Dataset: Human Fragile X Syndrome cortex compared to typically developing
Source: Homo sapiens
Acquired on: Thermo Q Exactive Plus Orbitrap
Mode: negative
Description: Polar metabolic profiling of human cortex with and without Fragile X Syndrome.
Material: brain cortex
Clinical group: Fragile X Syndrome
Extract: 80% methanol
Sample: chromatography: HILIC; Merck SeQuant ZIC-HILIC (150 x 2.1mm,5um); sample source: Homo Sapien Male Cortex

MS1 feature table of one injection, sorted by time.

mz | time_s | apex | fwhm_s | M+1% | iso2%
156.935 | 648 | 7.5e4 | 19 | - | -
148.963 | 648 | 5.7e4 | 7 | - | -
218.012 | 648 | 5.4e4 | 20 | - | -
313.004 | 648 | 5.0e4 | 26 | - | -
196.928 | 648 | 4.2e4 | 34 | - | -
400.907 | 648 | 3.5e4 | 18 | - | -
276.073 | 648 | 3.4e4 | 19 | - | -
669.061 | 648 | 3.3e4 | 23 | 43 | -
113.060 | 648 | 3.0e4 | 38 | - | -
655.111 | 648 | 7.9e4 | 19 | - | -
634.132 | 648 | 7.3e4 | 17 | - | -
348.105 | 648 | 4.7e4 | 23 | 15 | -
322.930 | 649 | 1.3e5 | 18 | - | -
94.992 | 649 | 5.7e4 | 54 | - | -
306.067 | 649 | 3.4e4 | 19 | - | -
175.043 | 649 | 3.1e4 | 15 | - | -
667.065 | 650 | 7.1e4 | 21 | - | -
96.959 | 651 | 3.2e5 | 6 | - | -
633.128 | 651 | 2.8e5 | 19 | - | -
165.040 | 651 | 1.8e5 | 31 | - | -
123.055 | 651 | 4.7e4 | 65 | - | -
202.072 | 651 | 4.4e4 | 19 | - | -
329.028 | 651 | 2.9e4 | 16 | - | -
172.957 | 652 | 3.1e5 | 39 | - | -
87.007 | 652 | 1.4e5 | 25 | - | -
101.023 | 652 | 1.2e5 | 35 | - | -
113.034 | 652 | 9.3e4 | 19 | - | -
228.051 | 652 | 7.7e4 | 16 | - | -
232.924 | 652 | 5.7e4 | 31 | - | -
168.980 | 652 | 5.2e4 | 20 | - | -
554.124 | 652 | 3.7e4 | 20 | - | -
180.957 | 652 | 3.4e4 | 32 | - | -
224.916 | 652 | 3.3e4 | 35 | - | -
118.050 | 652 | 3.0e4 | 29 | - | -
588.076 | 652 | 1.1e5 | 19 | 22 | -
243.062 | 654 | 2.6e5 | 16 | 9 | 2
154.946 | 654 | 1.8e5 | 38 | - | -
173.957 | 654 | 3.8e4 | 38 | - | -
199.969 | 654 | 3.3e4 | 15 | - | -
151.039 | 654 | 2.9e4 | 31 | - | -
143.107 | 655 | 2.6e5 | 16 | - | -
114.055 | 655 | 2.2e5 | 67 | - | -
80.964 | 655 | 6.4e4 | 32 | - | -
278.034 | 655 | 3.0e4 | 15 | - | -
259.013 | 655 | 1.4e5 | 19 | 8 | -
288.950 | 657 | 8.3e4 | 15 | - | -
206.163 | 657 | 4.4e4 | 32 | - | -
302.065 | 657 | 3.5e4 | 34 | - | -
275.018 | 658 | 1.1e5 | 20 | - | -
191.009 | 658 | 4.6e4 | 7 | - | -
355.088 | 658 | 3.4e4 | 13 | 12 | -
293.045 | 660 | 1.7e5 | 18 | - | -
210.972 | 660 | 5.2e4 | 19 | - | -
116.070 | 661 | 2.4e5 | 10 | 7 | -
464.000 | 661 | 3.2e4 | 16 | - | -
98.955 | 662 | 2.4e5 | 7 | - | -
87.007 | 662 | 1.9e5 | 10 | - | -
351.057 | 662 | 3.4e4 | 14 | 32 | -
89.020 | 662 | 3.0e4 | 9 | - | -
191.010 | 664 | 1.0e5 | 10 | - | -
100.039 | 664 | 3.5e4 | 102 | - | -
216.918 | 665 | 1.1e5 | 26 | - | -
348.903 | 665 | 6.7e4 | 14 | 28 | -
373.971 | 667 | 8.6e4 | 18 | - | -
450.949 | 667 | 8.6e4 | 19 | 19 | -
270.926 | 667 | 5.4e4 | 25 | - | -
89.020 | 667 | 4.1e4 | 22 | - | -
330.892 | 667 | 3.3e4 | 22 | - | -
166.065 | 667 | 3.1e4 | 96 | - | -
121.028 | 668 | 3.1e5 | 13 | - | -
143.107 | 668 | 2.5e5 | 9 | 13 | -
85.028 | 668 | 2.5e5 | 13 | - | -
83.024 | 668 | 9.1e4 | 12 | - | -
98.963 | 668 | 8.3e4 | 18 | - | -
194.936 | 668 | 7.2e4 | 22 | - | -
254.904 | 668 | 5.5e4 | 18 | - | -
236.893 | 668 | 3.0e4 | 20 | - | -
199.097 | 668 | 3.0e4 | 67 | - | -
107.035 | 670 | 2.3e5 | 9 | - | -
109.039 | 670 | 1.8e5 | 16 | - | -
132.056 | 670 | 1.5e5 | 9 | - | -
252.915 | 670 | 1.5e5 | 21 | - | -
371.975 | 670 | 1.4e5 | 20 | - | -
136.939 | 670 | 1.0e5 | 22 | - | -
145.051 | 670 | 1.0e5 | 4 | - | -
134.035 | 670 | 6.5e4 | 7 | - | -
91.029 | 670 | 6.3e4 | 16 | - | -
122.035 | 670 | 6.2e4 | 6 | - | -
92.024 | 670 | 6.1e4 | 6 | - | -
105.045 | 670 | 4.9e4 | 12 | - | -
134.915 | 670 | 4.7e4 | 23 | - | -
121.051 | 670 | 4.6e4 | 12 | - | -
191.046 | 670 | 3.7e4 | 13 | - | -
190.992 | 670 | 3.6e4 | 13 | - | -
186.078 | 670 | 3.5e4 | 7 | - | -
145.061 | 670 | 3.3e4 | 7 | - | -
191.105 | 670 | 3.1e4 | 20 | - | -
401.051 | 670 | 3.0e4 | 10 | - | -
190.933 | 670 | 2.9e4 | 22 | - | -
87.007 | 671 | 2.7e5 | 9 | - | -
